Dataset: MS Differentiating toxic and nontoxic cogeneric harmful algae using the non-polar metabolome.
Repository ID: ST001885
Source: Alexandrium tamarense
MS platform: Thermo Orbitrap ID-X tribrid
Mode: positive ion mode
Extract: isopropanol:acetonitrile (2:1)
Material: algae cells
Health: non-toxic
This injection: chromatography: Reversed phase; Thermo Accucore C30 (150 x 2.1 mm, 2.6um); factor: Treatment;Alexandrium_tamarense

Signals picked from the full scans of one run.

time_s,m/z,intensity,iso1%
130,790.589,2.0e6,44
130,732.484,1.9e6,45
130,818.505,1.6e6,-
130,692.473,1.5e6,46
130,1278.745,1.3e6,80
130,978.542,1.1e6,58
130,968.555,9.3e5,41
130,806.520,8.7e5,32
130,859.448,7.7e5,53
130,312.363,6.4e5,-
130,779.492,5.8e5,-
130,558.400,5.0e5,-
130,1220.767,4.1e5,88
130,1237.793,3.8e5,-
131,746.563,2.6e6,35
131,738.426,2.6e6,45
131,637.305,2.4e6,32
131,792.505,1.6e6,46
131,628.442,1.3e6,37
131,882.525,8.9e5,51
131,706.489,6.7e5,-
131,880.509,5.5e5,-
131,1242.748,4.6e5,44
131,822.573,4.6e5,-
131,857.492,4.5e5,-
131,598.453,4.0e5,-
131,818.542,3.6e6,48
131,656.452,3.3e6,44
131,702.536,3.0e6,41
131,546.400,2.9e6,33
131,530.405,9.2e5,-
131,644.437,9.2e5,38
131,670.453,8.6e5,-
131,656.473,7.6e5,48
131,510.364,6.7e5,-
131,707.492,6.6e5,-
131,929.526,6.1e5,-
131,868.524,5.9e5,52
131,946.552,5.5e5,45
131,834.500,5.3e5,-
131,636.479,5.1e5,-
132,609.198,2.2e6,26
132,878.563,1.7e6,51
132,936.583,1.7e6,62
132,669.256,1.2e6,54
132,967.503,1.2e6,46
132,896.573,1.2e6,59
132,353.389,1.1e6,28
132,934.604,1.0e6,76
132,950.599,1.0e6,51
132,788.531,9.6e5,45
132,837.556,8.1e5,34
132,632.393,8.0e5,38
132,794.520,7.3e5,71
132,856.534,6.1e5,-
132,728.425,5.9e5,-
132,956.565,5.4e5,-
132,912.568,5.0e5,60
132,762.515,4.7e5,-
132,554.426,4.4e5,-
132,663.466,4.4e5,-
132,369.348,4.3e5,-
132,968.573,4.2e5,57
132,918.573,3.6e6,48
132,862.568,2.3e6,-
132,640.204,1.9e6,42
132,969.518,1.4e6,51
132,623.178,1.3e6,34
132,985.513,1.3e6,56
132,792.526,1.0e6,-
132,742.510,9.9e5,41
132,860.552,8.9e5,55
132,615.405,7.1e5,-
132,732.424,6.5e5,-
132,523.374,6.5e5,-
132,872.529,6.2e5,-
132,916.555,5.5e5,54
132,806.541,5.4e5,-
132,778.510,5.2e5,-
132,619.439,4.9e5,-
132,954.549,4.7e5,45
133,369.384,1.3e6,29
133,804.562,1.1e6,-
133,928.563,8.5e5,57
133,665.500,3.8e5,-
134,820.557,3.1e6,51
134,836.552,1.6e6,-
134,876.583,1.1e6,57
134,575.413,6.1e5,-
134,867.602,5.5e5,-
134,764.531,5.4e5,-
134,766.510,4.0e5,47
134,430.389,1.9e6,28
134,788.568,1.6e6,54
134,896.625,1.4e6,50
134,822.467,5.7e5,-
134,914.540,4.1e5,59
135,666.458,2.7e6,38
135,772.521,2.2e6,45
135,880.578,1.5e6,58
